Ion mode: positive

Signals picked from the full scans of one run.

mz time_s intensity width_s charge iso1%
918.467 843 7.5e1 17 - -
177.052 843 7.3e1 17 - -
811.511 843 5.9e1 5 - -
951.559 843 5.0e1 3 - -
999.334 843 4.4e1 7 - -
349.233 843 4.4e1 8 - -
555.361 843 4.3e1 7 - -
887.393 844 8.5e1 6 - -
752.485 844 6.4e1 11 - -
335.147 844 6.1e1 18 - -
622.268 844 5.9e1 14 - -
751.368 844 5.7e1 3 - -
717.412 844 5.6e1 5 - -
898.565 844 5.0e1 5 - -
479.327 844 4.9e1 6 - -
884.560 844 4.7e1 12 - -
607.271 844 4.2e1 7 - -
349.139 844 4.1e1 4 - -
606.362 844 1.6e2 16 - -
823.435 844 1.4e2 9 2 70
870.544 844 1.0e2 15 - -
836.440 844 7.9e1 5 - -
895.531 844 7.5e1 11 - -
657.459 844 7.1e1 15 - -
426.191 844 6.8e1 28 - -
800.463 844 6.6e1 4 - -
629.449 844 4.9e1 8 - -
847.476 844 4.2e1 6 - -
789.493 845 8.1e1 10 - -
741.442 845 6.3e1 4 - -
417.189 845 6.0e1 17 2 47
770.460 845 4.7e1 6 - -
727.463 845 4.4e1 4 - -
744.464 845 1.5e2 22 1 55
815.935 845 1.4e2 17 1 64
791.405 845 8.5e1 8 - -
697.299 845 8.2e1 14 1 46
805.488 845 7.6e1 3 - -
657.448 845 6.6e1 5 - -
824.936 845 6.2e1 15 - -
843.437 845 5.0e1 7 - -
641.428 845 4.6e1 7 - -
705.276 845 4.4e1 8 - -
529.366 846 1.1e2 3 - -
887.410 846 8.5e1 6 - -
786.465 846 8.3e1 5 - -
856.523 846 6.2e1 14 - -
512.233 846 4.9e1 9 - -
871.381 846 4.3e1 4 - -
997.333 846 4.2e1 4 1 99
451.275 846 4.1e1 5 - -
625.431 846 1.0e2 29 - -
880.537 846 6.3e1 5 - -
435.275 846 6.0e1 7 - -
607.282 846 5.9e1 8 - -
763.467 846 5.8e1 8 - -
920.467 846 4.7e1 8 - -
513.235 847 1.6e2 23 - -
609.441 847 1.4e2 22 1 46
910.473 847 1.2e2 20 2 88
651.405 847 1.1e2 12 - -
857.505 847 7.3e1 6 - -
911.977 847 6.4e1 17 2 71
951.561 847 6.0e1 6 - -
785.483 847 5.8e1 13 - -
806.495 847 5.0e1 10 - -
573.381 847 1.6e2 3 - -
649.397 847 1.5e2 26 - -
279.226 847 1.4e2 8 - -
489.351 847 1.3e2 9 1 35
665.400 847 9.3e1 19 - -
624.383 847 9.2e1 15 - -
918.975 847 7.8e1 15 1 55
691.420 847 7.1e1 20 - -
811.508 847 6.7e1 3 - -
737.324 847 6.5e1 9 - -
951.547 847 5.8e1 6 - -
912.468 847 5.2e1 11 - -
514.236 848 1.1e2 23 2 48
903.474 848 5.6e1 6 - -
762.474 848 1.5e2 22 - -
771.490 848 1.0e2 23 1 73
355.276 848 1.0e2 11 - -
836.431 848 1.0e2 4 - -
992.555 848 9.3e1 13 1 40
986.590 848 9.2e1 20 - -
610.439 848 6.1e1 5 - -
443.322 848 5.3e1 2 - -
1004.600 848 5.1e1 4 - -
475.319 848 5.0e1 5 - -
579.378 848 4.6e1 16 - -
652.395 848 4.2e1 3 - -
1002.588 849 1.8e2 23 - -
771.499 849 9.9e1 5 - -
462.318 849 9.5e1 4 - -
365.238 849 9.4e1 15 - -
574.387 849 8.4e1 13 - -
811.521 849 7.3e1 14 - -
263.233 849 6.3e1 18 - -
395.246 849 6.2e1 12 - -
787.474 849 5.7e1 4 1 61
654.405 849 5.4e1 7 - -
337.269 849 5.3e1 6 - -
781.546 849 4.9e1 8 - -
545.376 849 4.4e1 5 - -
735.313 849 4.4e1 7 - -
692.434 849 4.2e1 16 - -
672.414 849 1.7e2 16 - -
816.438 849 1.4e2 23 - -
587.390 849 1.0e2 4 - -
643.443 849 8.5e1 16 - -
347.230 849 6.3e1 12 - -
919.460 849 6.1e1 3 - -
315.189 849 5.9e1 16 - -
318.208 849 5.8e1 14 - -
415.239 849 5.2e1 5 - -
1008.544 850 1.2e2 23 - -
291.191 850 9.8e1 12 - -
399.251 850 9.6e1 13 - -
837.414 850 9.5e1 8 1 54
807.441 850 8.0e1 17 - -
530.380 850 6.6e1 16 - -
614.393 850 6.4e1 4 - -
725.448 850 6.4e1 13 - -
1041.479 850 5.0e1 15 1 75
1003.592 850 1.0e2 20 1 31
650.406 850 8.4e1 23 - -
1025.491 850 8.4e1 6 1 51
745.475 850 7.5e1 7 - -
1023.506 850 5.8e1 13 - -
419.695 850 5.6e1 20 2 58
409.268 850 5.4e1 5 - -
902.471 850 5.1e1 4 - -
316.192 850 4.8e1 7 - -
885.401 850 4.1e1 6 - -
307.215 851 9.9e1 9 - -
299.193 851 8.7e1 15 - -
613.383 851 7.7e1 4 - -
563.381 851 6.0e1 12 - -
167.103 851 5.4e1 14 - -
547.388 851 4.1e1 4 - -
881.413 851 1.3e2 15 1 62
632.397 851 1.1e2 20 - -
825.531 851 8.8e1 3 - -
470.274 851 8.3e1 26 - -
384.254 851 8.1e1 11 - -
343.220 851 8.1e1 15 - -
367.135 851 7.3e1 25 - -
519.361 851 6.0e1 7 - -
987.589 851 5.9e1 21 1 52
1009.550 851 4.9e1 9 - -
419.197 852 1.1e2 20 - -
807.938 852 7.6e1 13 1 47
181.119 852 6.6e1 8 - -
184.981 852 6.4e1 4 - -
884.404 852 4.5e1 12 - -
902.984 852 4.4e1 14 - -
333.206 852 4.2e1 4 - -
513.737 852 9.3e1 22 1 52
316.198 852 5.1e1 12 - -
604.424 852 4.9e1 5 - -
529.376 853 1.7e2 12 - -
233.149 853 6.2e1 14 - -
772.498 853 5.6e1 5 - -
516.362 853 5.2e1 9 - -
317.204 853 1.9e2 15 - -
619.414 853 1.6e2 9 - -
991.548 853 1.3e2 20 - -
381.235 853 7.7e1 17 - -
426.198 853 6.7e1 5 - -
903.459 853 6.0e1 5 - -
671.276 853 5.0e1 4 - -
935.339 853 4.8e1 13 1 66
139.986 853 4.5e1 29 - -
411.245 853 4.1e1 9 - -
851.401 854 1.2e2 16 - -
647.391 854 8.5e1 18 - -
399.245 854 7.9e1 6 - -
808.440 854 7.0e1 14 1 57
951.553 854 6.2e1 3 1 68
741.442 854 6.0e1 12 - -
462.327 854 5.7e1 4 - -
636.400 854 5.6e1 3 - -
899.385 854 4.4e1 4 - -
688.422 854 4.4e1 5 - -
780.535 854 1.4e2 46 - -
475.332 854 1.2e2 13 1 38
640.276 854 7.4e1 15 - -
588.394 854 4.4e1 11 - -
997.319 854 4.3e1 5 1 59
369.132 854 4.2e1 3 - -
736.476 854 4.1e1 6 - -
631.391 855 1.7e2 18 - -
840.536 855 1.4e2 12 - -
838.428 855 7.8e1 5 - -
857.504 855 5.8e1 6 - -
879.536 855 5.5e1 4 - -
355.274 855 7.6e1 10 - -
505.343 855 6.0e1 11 - -
981.336 855 4.8e1 7 - -
427.199 856 4.6e1 6 - -
517.346 856 1.3e2 14 1 42
307.218 856 8.2e1 9 - -
641.433 856 7.4e1 13 - -
852.425 856 6.3e1 5 - -
838.404 856 4.8e1 7 - -
499.334 856 4.3e1 5 - -
649.395 857 1.4e2 8 - -
635.412 857 1.1e2 7 1 40
643.441 857 7.4e1 15 1 45
640.416 857 4.6e1 9 - -
337.266 857 4.6e1 7 - -
529.381 857 1.3e2 5 - -
646.393 857 8.3e1 3 - -
674.437 857 7.2e1 7 - -
837.420 857 6.8e1 5 - -
639.269 858 1.4e2 11 - -
627.452 858 1.1e2 7 - -
435.274 858 5.9e1 5 - -
587.402 858 5.5e1 5 - -
654.399 858 4.1e1 3 - -
573.386 858 1.7e2 13 - -
885.564 858 6.4e1 5 - -
521.233 858 4.7e1 12 - -
409.264 859 6.1e1 7 - -
689.274 859 5.9e1 8 - -
545.370 859 5.0e1 30 - -
905.486 859 4.5e1 4 - -
673.428 860 1.4e2 5 - -
760.462 860 8.2e1 6 - -
661.396 860 7.1e1 14 - -
184.983 860 6.0e1 24 - -
673.288 860 6.0e1 6 1 36
533.363 860 5.5e1 11 - -
499.328 860 4.7e1 3 - -
781.537 860 4.1e1 6 - -
826.511 860 1.2e2 6 - -
824.524 860 1.1e2 7 - -
991.544 860 7.4e1 7 - -
614.392 860 5.6e1 3 - -
736.485 860 5.1e1 6 - -
789.467 860 4.2e1 4 - -
884.560 861 1.1e2 13 1 65
419.201 861 8.4e1 6 1 36
513.732 861 6.0e1 10 - -
673.276 861 5.6e1 11 - -
646.403 861 5.3e1 3 - -
691.431 861 4.5e1 4 - -
787.476 861 6.1e1 6 - -
829.456 861 5.8e1 9 - -
762.468 861 5.4e1 11 - -
895.541 861 4.2e1 3 - -
825.524 862 5.7e1 4 - -
786.466 862 5.5e1 8 - -
515.363 862 1.7e2 24 - -
795.492 862 7.5e1 6 - -
687.268 862 7.1e1 7 - -
637.263 862 6.5e1 5 - -
462.220 862 5.5e1 13 - -
518.351 862 4.1e1 4 - -
791.404 863 7.2e1 6 - -
670.284 863 6.5e1 3 - -
712.441 863 6.2e1 5 - -
752.482 863 6.2e1 16 - -
669.276 863 5.5e1 6 - -
535.378 863 4.8e1 10 - -
912.588 863 4.7e1 5 - -
822.523 863 4.5e1 6 - -
727.469 863 5.5e1 5 - -
671.284 864 1.6e2 6 1 49
177.051 864 7.2e1 16 - -
516.359 864 6.3e1 6 - -
184.981 864 6.1e1 8 - -
719.453 864 4.5e1 9 - -
677.409 864 4.4e1 4 - -
771.475 864 4.3e1 5 - -
655.439 865 8.5e1 3 - -
717.409 865 1.4e2 13 1 64
736.466 865 5.9e1 3 - -
529.371 865 4.8e1 3 - -
383.243 865 4.7e1 4 - -
516.368 866 7.2e1 15 - -
726.461 866 8.6e1 13 - -
243.881 867 8.2e1 36 - -
689.286 867 6.0e1 5 - -
671.281 867 1.5e2 8 1 40
533.372 867 1.0e2 12 - -
607.280 867 5.8e1 7 - -
138.977 867 5.8e1 24 - -
512.730 867 4.9e1 20 - -
705.276 867 4.7e1 9 - -
703.264 868 5.9e1 5 - -
670.267 868 7.2e1 4 - -
689.273 868 4.6e1 5 - -
732.549 868 4.6e1 11 - -
695.413 868 4.3e1 7 - -
984.575 869 4.4e1 5 - -
718.434 869 9.9e1 7 - -
703.273 869 5.6e1 8 - -
627.441 870 7.7e1 5 - -
177.051 870 7.4e1 52 - -
773.407 870 6.8e1 3 - -
636.250 871 8.0e1 10 - -
807.430 871 6.7e1 13 - -
418.691 871 6.6e1 7 - -
786.456 871 4.8e1 6 - -
879.394 871 4.5e1 4 - -
815.430 871 1.8e2 22 - -
517.346 871 8.8e1 14 - -
822.518 872 1.2e2 12 1 62
826.515 872 9.1e1 11 - -
808.503 872 9.0e1 7 - -
834.446 872 6.5e1 3 - -
741.455 872 6.2e1 13 1 64
733.394 872 6.1e1 12 - -
840.536 872 7.5e1 7 - -
417.690 872 7.1e1 9 - -
835.423 872 7.0e1 7 - -
661.388 872 6.9e1 10 - -
365.122 872 4.9e1 11 - -
605.362 872 4.9e1 9 - -
816.432 873 1.2e2 11 - -
826.528 873 6.7e1 11 - -
773.393 873 6.1e1 6 - -
607.287 873 5.9e1 7 - -
783.480 873 4.8e1 14 - -
638.261 873 1.4e2 13 - -
820.485 873 5.4e1 6 - -
881.397 873 5.3e1 7 - -
802.471 874 1.8e2 13 - -
417.189 874 1.3e2 11 - -
656.417 874 8.8e1 10 - -
639.407 874 4.8e1 8 - -
672.420 874 4.5e1 9 - -
655.401 874 4.3e1 4 - -
760.461 874 8.5e1 11 - -
418.692 874 7.4e1 5 - -
512.228 874 7.3e1 24 - -
830.491 874 6.6e1 5 1 54
840.526 874 6.3e1 10 - -
381.234 874 5.7e1 7 - -
820.472 874 5.3e1 4 - -
733.373 874 5.3e1 4 - -
391.271 874 4.8e1 3 - -
650.406 874 4.1e1 3 - -
990.533 875 8.8e1 23 - -
461.314 875 8.2e1 11 - -
784.470 875 6.3e1 13 1 68
585.420 875 5.9e1 10 - -
635.409 875 5.7e1 7 - -
607.275 875 4.7e1 3 - -
625.436 875 1.5e2 23 1 51
365.230 875 5.3e1 13 - -
557.383 875 5.0e1 8 - -
845.461 875 5.0e1 6 - -
632.401 875 4.9e1 9 - -
985.579 875 4.6e1 4 - -
790.340 875 4.5e1 4 - -
781.525 875 4.2e1 5 - -
632.392 876 5.6e1 12 - -
679.399 876 4.9e1 6 - -
806.430 876 4.7e1 4 - -
787.482 876 6.8e1 12 - -
631.389 876 6.6e1 25 - -
662.401 876 4.2e1 9 - -
777.449 877 1.0e2 5 - -
619.409 877 8.2e1 9 - -
602.420 877 7.8e1 18 - -
673.281 877 4.4e1 13 - -
565.400 877 4.3e1 5 - -
665.396 877 4.2e1 5 - -
779.516 877 1.3e2 3 - -
803.471 877 1.0e2 12 - -
584.414 877 8.8e1 11 - -
649.403 877 7.6e1 11 1 64
640.271 877 6.6e1 17 - -
645.400 877 5.5e1 9 - -
989.535 878 1.2e2 20 - -
824.536 878 1.1e2 13 1 47
644.451 878 6.3e1 4 - -
671.272 878 6.2e1 7 - -
810.515 878 6.1e1 9 - -
829.496 878 9.1e1 13 1 56
627.448 878 8.7e1 10 - -
762.455 879 7.0e1 7 - -
821.490 879 5.8e1 4 - -
381.239 879 5.0e1 7 - -
737.463 879 4.1e1 6 - -
264.406 879 1.6e2 11 - -
787.460 879 6.9e1 4 - -
657.431 879 4.2e1 5 - -
501.349 880 1.2e2 14 - -
335.253 880 6.3e1 8 - -
582.402 880 6.2e1 3 - -
419.200 880 5.1e1 4 - -
502.346 880 4.2e1 7 - -
703.432 880 1.2e2 11 1 45
761.441 880 1.2e2 8 - -
263.182 880 9.5e1 5 - -
390.172 880 7.1e1 4 2 47
